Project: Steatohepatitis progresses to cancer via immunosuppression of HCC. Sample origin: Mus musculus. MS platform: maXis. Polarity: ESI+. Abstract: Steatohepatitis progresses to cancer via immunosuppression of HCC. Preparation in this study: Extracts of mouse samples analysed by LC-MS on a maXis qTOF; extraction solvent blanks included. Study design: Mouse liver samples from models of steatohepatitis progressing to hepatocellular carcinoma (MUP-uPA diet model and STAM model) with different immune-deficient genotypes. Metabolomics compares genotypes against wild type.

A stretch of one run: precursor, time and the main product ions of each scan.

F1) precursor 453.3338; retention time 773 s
453.332 100
187.037 94
188.039 8
205.053 5
115.964 4
206.059 4
236.139 4
273.262 4
237.108 4
184.114 3
181.084 3
407.336 3
139.898 3
211.201 3
305.144 3
370.185 3
415.205 3
448.113 3
295.303 2
399.325 2
450.312 2
187.145 2

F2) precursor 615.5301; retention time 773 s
615.532 100
613.521 52
612.508 15
612.586 12
613.455 11
189.007 11
613.400 11
223.126 10
300.293 9
473.388 9
123.116 9
199.027 7
257.232 7
477.436 5
101.073 5
556.517 5
594.573 4
224.132 4
550.560 4
611.897 4
612.431 4
95.086 4
114.099 4
177.159 4
249.117 4
331.224 4
333.283 4
579.450 4
154.055 4
374.240 4
526.451 4
338.193 4
431.336 4
489.391 4
172.032 4
229.193 4

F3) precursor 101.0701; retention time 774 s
101.070 100
98.008 6

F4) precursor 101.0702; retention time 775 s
101.071 100
89.001 8
98.006 4

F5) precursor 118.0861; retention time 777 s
118.085 100
76.930 10
102.945 10

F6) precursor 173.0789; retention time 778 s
173.078 100
130.063 22
132.107 19
170.071 9
133.927 5

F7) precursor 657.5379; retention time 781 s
655.528 100
657.540 80
654.513 13
194.136 4
654.367 4
355.276 4
232.178 3
211.208 3
136.059 3
626.504 3
330.992 3
346.258 3
343.261 3
87.036 3
316.085 3
193.186 3
173.159 3
485.304 3
602.471 3
655.367 3
213.047 2
348.179 2
620.403 2
171.099 2
329.327 2
493.479 2
627.472 2
289.252 2
441.368 2
560.322 2
641.560 2
655.275 2
348.266 2
605.500 2
81.030 2
305.246 2

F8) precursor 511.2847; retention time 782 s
142.938 100
511.283 37
236.239 22
492.474 15
264.274 11
509.424 10
493.486 9
144.937 8
269.196 7
493.457 7
265.271 7
181.124 7
238.224 6
285.247 6
339.279 6
266.259 6
95.084 6
106.066 6
419.383 6
132.998 5
160.946 5
237.244 5
113.059 4
204.035 4
204.100 4
224.243 4
508.476 4
226.955 4
391.350 3
505.346 3
508.998 3

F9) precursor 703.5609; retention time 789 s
184.075 100
703.571 46
701.531 32
339.290 25
700.507 13
700.549 12
340.294 8
561.533 8
364.263 7
313.275 7
701.434 7
670.470 6
185.075 6
117.089 5
265.250 5
287.192 5
669.432 4
438.304 4
308.298 4
247.239 4
80.948 4
258.168 4
101.071 4
636.474 4
131.052 4
426.393 3
561.481 3
674.959 3
377.265 3
445.127 3
627.524 3
124.998 3
230.141 3
272.204 3
277.258 3
465.399 3

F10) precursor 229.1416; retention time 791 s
229.142 100
135.090 9
189.118 9
165.962 8
121.101 6
128.965 5
148.089 5

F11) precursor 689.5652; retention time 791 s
689.568 100
687.548 24
686.536 20
686.435 6
686.474 6
489.440 6
549.501 5
187.084 5
571.763 5
651.494 5
685.542 4
223.132 4
629.430 4
135.077 4
686.855 3
547.425 3
629.515 3
447.381 3
469.133 3
135.116 3
686.398 3
224.059 3
307.270 3
629.461 3
687.449 3
117.091 3
685.804 3
321.184 3
426.376 3
588.522 3
81.068 2
171.062 2
221.979 2
305.009 2
379.225 2
130.086 2

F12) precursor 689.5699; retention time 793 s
689.568 100
687.530 24
686.545 17
686.475 10
685.537 8
184.072 4
489.428 4
653.448 4
576.448 4
362.244 4
393.284 4
397.378 4
137.098 3
239.240 3
83.059 3
670.501 3
194.001 3
289.173 3
444.279 3
279.126 3
341.232 3
268.147 3
299.268 3
471.343 3
441.441 3
101.067 3
499.424 3
551.500 3
673.499 3
181.123 3
185.157 3
249.151 3
279.286 3
675.586 3
685.499 3
204.136 2

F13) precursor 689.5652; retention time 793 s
689.573 100
687.544 31
686.532 24
101.070 6
685.561 5
223.133 4
686.473 4
686.441 4
571.471 3
462.270 3
685.483 3
158.917 3
489.423 3
547.424 3
123.117 3
447.388 3
412.336 3
437.322 3
282.268 3
630.638 3
651.490 3
686.118 3
303.313 3
463.307 3
507.522 3
474.351 3
662.374 3
463.365 3
485.395 3
573.444 3
280.009 2
445.445 2
652.490 2
654.698 2
687.350 2
126.054 2

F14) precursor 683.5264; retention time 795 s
683.520 100
681.541 32
680.471 9
681.456 9
680.513 8
679.515 7
135.119 7
99.865 7
665.191 5
640.405 5
110.068 5
319.325 5
495.511 5
617.496 5
659.860 5
681.357 5
177.037 5
471.347 5
176.121 5
654.924 4
626.074 4
132.104 4
150.132 4
429.381 4
590.516 4
123.113 4
373.263 4
497.194 4
535.277 4
571.532 4
223.024 4
231.213 4
273.196 4
406.769 4
507.416 4
626.335 4

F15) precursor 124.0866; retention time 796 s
124.087 100
115.962 3

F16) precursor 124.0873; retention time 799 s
124.087 100
84.058 7

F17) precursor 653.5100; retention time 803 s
653.515 100
651.497 46
346.244 12
308.266 7
650.563 6
261.223 6
358.245 6
326.272 5
220.054 5
347.257 4
235.101 4
160.043 4
651.555 4
415.336 4
357.358 4
449.414 4
189.129 3
503.436 3
229.028 3
412.203 3
179.100 3
615.396 3
83.083 3
95.085 3
285.184 3
622.477 3
347.226 3
594.065 3
651.265 3
573.521 3
282.341 3
331.216 3
371.368 3
445.407 3
165.161 3
195.136 3

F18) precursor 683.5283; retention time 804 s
683.524 100
680.499 18
681.554 12
681.499 11
615.529 5
637.427 3
681.364 3
85.106 3
287.238 3
462.173 3
663.538 2
215.147 2
526.262 2
626.563 2
354.272 2
587.521 2
643.385 2
159.130 2
140.114 2
185.075 2
270.147 2
279.016 2
298.309 2
505.881 2
164.012 2
549.439 2
625.470 2
333.203 2
490.425 2
499.301 2
648.484 2
106.061 2
362.145 2
442.711 2
595.500 2

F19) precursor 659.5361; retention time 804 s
657.539 100
656.531 30
358.245 22
640.501 9
326.269 9
655.533 5
359.250 4
108.086 4
135.122 4
656.430 3
657.426 3
638.547 3
133.104 3
398.279 3
422.273 3
443.974 3
583.479 3
141.131 3
217.081 3
519.406 3
107.087 3
234.198 3
542.503 3
569.503 3
657.058 3
657.348 3
152.065 3
642.477 3
656.160 3
348.206 3
380.268 3
380.321 3
84.089 2
81.072 2
282.096 2
488.395 2

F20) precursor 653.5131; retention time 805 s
653.513 100
651.500 35
346.250 9
651.416 5
347.256 5
348.270 4
247.167 3
264.270 3
619.547 3
176.151 3
619.428 3
290.231 3
617.565 3
183.143 3
381.036 3
189.006 2
277.181 2
650.465 2
174.101 2
207.217 2
307.264 2
83.084 2
269.122 2
110.035 2
164.124 2
231.122 2
580.832 2
650.655 2
420.284 2
491.426 2
616.464 2
145.101 2
580.989 2
584.508 2
198.066 2
213.012 2

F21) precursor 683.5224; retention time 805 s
683.523 100
681.534 16
680.490 9
681.470 7
680.443 5
355.284 2
179.001 2
377.262 2
115.068 2
201.158 2
563.605 2
293.198 2
298.184 2
305.178 2
341.172 2
636.598 2
303.211 2
672.485 2
101.068 2
120.964 2
132.091 2
638.477 2
651.559 2
680.386 2
376.222 2
680.968 2
189.170 2
202.019 2
595.491 2
145.120 2
96.920 2
227.999 2
442.261 2
675.990 2
223.125 1
265.144 1

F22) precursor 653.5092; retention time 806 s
653.509 100
651.491 44
346.248 12
650.483 10
344.235 4
308.268 3
318.207 3
348.269 3
650.561 3
342.227 3
347.252 3
533.374 3
633.556 2
111.126 2
317.208 2
173.139 2
452.284 2
457.283 2
248.238 2
651.428 2
122.029 2
123.120 2
155.180 2
234.155 2
329.255 2
545.477 2
204.144 2
164.934 2
391.991 2
416.290 2
552.083 2
83.082 2
166.087 2
321.253 2
334.292 2
341.212 2

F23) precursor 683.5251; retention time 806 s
683.523 100
681.499 22
681.541 18
680.495 10
376.254 10
651.523 5
641.450 4
555.482 3
680.972 3
447.360 3
85.099 3
348.249 3
579.654 3
279.195 3
521.893 3
625.484 3
164.012 3
251.169 3
477.473 3
481.086 3
546.473 3
651.484 3
679.521 3
134.029 3
287.271 3
382.121 2
199.148 2
555.375 2
619.562 2
649.535 2
321.204 2
373.092 2
545.429 2
681.335 2
636.504 2
668.162 2

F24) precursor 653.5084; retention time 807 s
653.510 100
651.497 72
346.246 7
344.241 6
650.485 4
620.593 4
81.069 3
651.333 3
330.249 3
347.256 3
324.075 3
587.457 3
309.189 3
180.118 2
334.295 2
623.059 2
220.142 2
283.124 2
287.195 2
588.443 2
290.130 2
468.299 2
561.270 2
196.148 2
309.288 2
321.210 2
149.131 2
340.222 2
495.379 2
616.564 2
636.578 2
136.086 2
153.160 2
238.947 2
473.385 2
478.228 2

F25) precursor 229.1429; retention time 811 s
229.141 100
206.991 10
124.124 7
145.955 7
163.963 6
123.046 6
80.946 5
149.068 5
147.091 4
154.144 4
130.089 3

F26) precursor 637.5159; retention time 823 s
637.517 100
330.257 68
635.500 32
331.261 17
529.498 9
463.411 7
476.469 6
236.171 6
356.263 6
634.509 6
621.826 5
193.197 5
279.261 5
307.267 5
566.592 5
274.966 5
87.074 4
119.086 4
339.279 4
555.867 4
95.085 4
179.139 4
375.257 4
527.483 4
590.522 4
98.104 4
578.493 4
634.448 4
273.187 3
605.460 3
617.525 3
635.123 3
180.113 3
453.326 3
499.469 3
634.342 3

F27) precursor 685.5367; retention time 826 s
685.538 100
101.070 72
683.556 26
682.638 15
282.281 11
102.126 10
664.608 8
682.543 8
264.280 6
683.646 6
283.288 5
445.363 5
300.290 5
586.458 5
474.318 4
313.281 4
545.417 4
164.012 4
668.420 4
639.562 4
666.570 4
681.548 4
102.069 3
324.363 3
97.076 3
102.942 3
384.307 3
424.315 3
586.422 3
615.596 3
254.269 3
267.137 3
587.445 3
93.065 3
379.293 3
429.095 3

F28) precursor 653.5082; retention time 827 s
653.512 100
651.493 23
609.425 22
346.248 10
247.167 7
233.152 5
189.127 4
330.251 4
344.240 4
307.267 3
282.278 3
610.436 3
348.268 3
586.436 3
650.440 3
608.422 2
609.298 2
638.603 2
651.611 2
110.040 2
136.088 2
651.350 2
235.136 2
317.201 2
571.530 2
650.651 2
165.161 2
301.090 2
347.283 2
530.394 2
589.454 2
231.210 2
290.224 2
219.135 2
277.170 2
349.276 2

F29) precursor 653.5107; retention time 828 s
653.511 100
651.493 17
609.421 17
346.249 13
610.430 4
223.135 4
233.157 3
307.265 3
345.238 3
344.243 3
586.449 3
348.263 3
325.284 3
275.154 3
277.177 2
247.167 2
282.280 2
245.156 2
272.985 2
610.474 2
595.558 2
650.530 2
133.066 2
589.448 2
324.204 2
528.493 2
530.376 2
132.102 2
317.220 2
410.225 2
371.171 2
608.999 2
300.959 2
318.951 2
477.278 2
564.108 2

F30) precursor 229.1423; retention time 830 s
229.144 100
162.997 8
81.979 7
136.040 7
163.968 6
189.108 5
184.895 5
168.068 3

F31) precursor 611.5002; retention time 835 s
611.499 100
609.483 35
605.861 5
609.418 5
608.463 4
608.423 4
609.352 4
358.214 4
609.623 4
606.481 4
239.183 3
319.270 3
307.248 3
511.421 3
195.178 3
458.699 3
471.374 3
595.497 3
264.167 3
331.262 3
495.458 3
590.529 3
81.030 3
335.292 3
117.066 3
149.134 3
168.145 3
209.136 2
255.215 2
425.210 2
119.085 2
407.334 2
588.392 2
263.161 2
357.229 2
299.228 2

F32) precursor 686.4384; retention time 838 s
686.439 100
683.559 27
684.555 25
631.469 7
684.626 7
263.166 6
324.208 6
282.281 5
353.275 5
345.240 5
426.416 4
682.634 4
283.276 4
284.279 4
97.083 4
683.767 3
404.979 3
569.485 3
683.688 3
210.975 3
314.051 3
599.406 3
325.211 3
81.029 3
132.101 3
626.312 3
650.427 3
651.507 3
682.749 3

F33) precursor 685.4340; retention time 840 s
685.434 100
683.551 14
683.507 12
682.541 10
631.477 5
682.633 5
101.071 5
375.297 3
681.529 3
682.457 3
305.203 3
683.462 2
304.145 2
236.236 2
643.400 2
313.704 2
352.231 2
619.451 2
665.624 2
237.088 2
441.175 2
651.499 2
225.223 2
294.135 2
300.288 2
435.424 2
368.129 2
194.128 2
375.247 2
485.392 2
628.591 2
642.403 2
117.954 2
121.101 2
673.933 2

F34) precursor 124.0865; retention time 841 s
124.087 100
123.093 14
124.038 12
123.967 1
123.056 1

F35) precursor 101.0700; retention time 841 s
101.070 100
100.071 4

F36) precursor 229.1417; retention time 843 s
229.139 100
189.115 14
186.986 11
145.955 9
129.973 8
149.069 8
163.971 8
190.100 7
155.058 6

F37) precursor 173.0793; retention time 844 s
173.077 100
151.939 12
156.175 8
131.064 6
159.105 5

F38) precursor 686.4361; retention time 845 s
683.531 100
686.439 96
684.554 33
684.482 25
617.515 25
683.447 19
684.653 18
684.781 14
619.511 13
683.411 13
254.249 12
351.234 12
572.870 12
263.009 11
107.082 11
113.106 10
203.141 10
311.185 10
682.966 10
142.937 10
343.254 10
367.936 10
676.900 10
258.154 9
101.069 9
112.118 9
281.237 9
377.268 9
646.039 8
682.553 8
450.397 8
608.564 8
616.626 8
623.481 8

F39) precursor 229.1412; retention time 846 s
229.139 100
205.028 10
129.972 8
148.066 8
142.990 8
162.998 8
186.981 6
223.987 6
163.964 5
189.115 4

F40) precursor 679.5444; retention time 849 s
679.539 100
537.482 11
613.479 10
676.576 8
608.557 7
677.516 6
677.461 6
677.589 5
612.504 4
677.427 4
676.439 4
538.507 4
215.143 4
611.486 4
201.151 3
372.269 3
539.447 3
539.479 3
618.562 3
677.999 3
448.708 3
235.161 3
677.374 3
275.163 3
307.244 3
329.251 3
364.342 3
511.362 3
90.051 3
118.073 3
632.395 3
287.204 3
442.682 3
455.330 3
614.463 3
675.541 3
